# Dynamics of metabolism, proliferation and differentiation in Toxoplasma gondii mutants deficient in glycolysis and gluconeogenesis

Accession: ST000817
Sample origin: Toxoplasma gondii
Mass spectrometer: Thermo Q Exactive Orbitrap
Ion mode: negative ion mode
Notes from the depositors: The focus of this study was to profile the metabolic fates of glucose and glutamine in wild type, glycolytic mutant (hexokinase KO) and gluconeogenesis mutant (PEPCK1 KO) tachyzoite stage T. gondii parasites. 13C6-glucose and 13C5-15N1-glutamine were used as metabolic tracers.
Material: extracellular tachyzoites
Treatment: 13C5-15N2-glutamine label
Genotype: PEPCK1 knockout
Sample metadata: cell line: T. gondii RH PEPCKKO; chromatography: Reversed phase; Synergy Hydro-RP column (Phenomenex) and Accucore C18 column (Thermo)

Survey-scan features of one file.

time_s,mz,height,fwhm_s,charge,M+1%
603,294.065,7.3e4,7,-,-
603,103.919,6.5e4,47,-,-
604,394.891,2.7e5,374,-,-
604,151.039,2.1e5,9,-,-
604,268.048,1.3e5,26,-,-
605,222.042,8.8e4,19,-,-
608,216.087,7.3e4,2,-,-
608,209.081,6.0e4,3,-,-
609,380.843,6.0e4,19,-,-
611,247.007,6.8e4,9,-,-
612,123.945,2.2e5,148,-,-
612,456.861,1.3e5,360,-,-
616,462.879,1.0e5,14,-,-
617,347.092,6.1e4,5,-,-
618,228.160,2.3e5,6,-,-
618,393.098,1.7e5,5,1,22
618,461.085,1.2e5,4,1,32
618,383.069,1.1e5,5,-,-
618,385.066,6.6e4,3,-,-
620,524.849,6.8e4,52,-,-
621,251.092,1.9e5,8,1,23
621,130.982,1.1e5,199,-,-
621,176.959,7.8e4,63,-,-
621,192.928,2.2e5,286,-,-
623,102.947,6.2e4,8,-,-
624,117.018,2.2e5,182,-,-
624,166.014,1.9e5,20,-,-
624,138.018,1.7e5,110,-,-
624,112.998,9.0e4,10,-,-
624,194.923,7.9e4,77,-,-
625,313.112,1.5e5,11,-,-
626,215.075,9.7e4,3,-,-
626,205.071,7.1e4,1,-,-
626,257.139,6.7e4,6,-,-
626,292.871,6.0e4,10,-,-
628,178.864,1.0e5,62,-,-
628,369.240,8.1e4,5,-,-
629,374.834,7.8e4,62,-,-
632,131.034,3.5e5,247,-,-
632,223.798,3.4e5,4,-,-
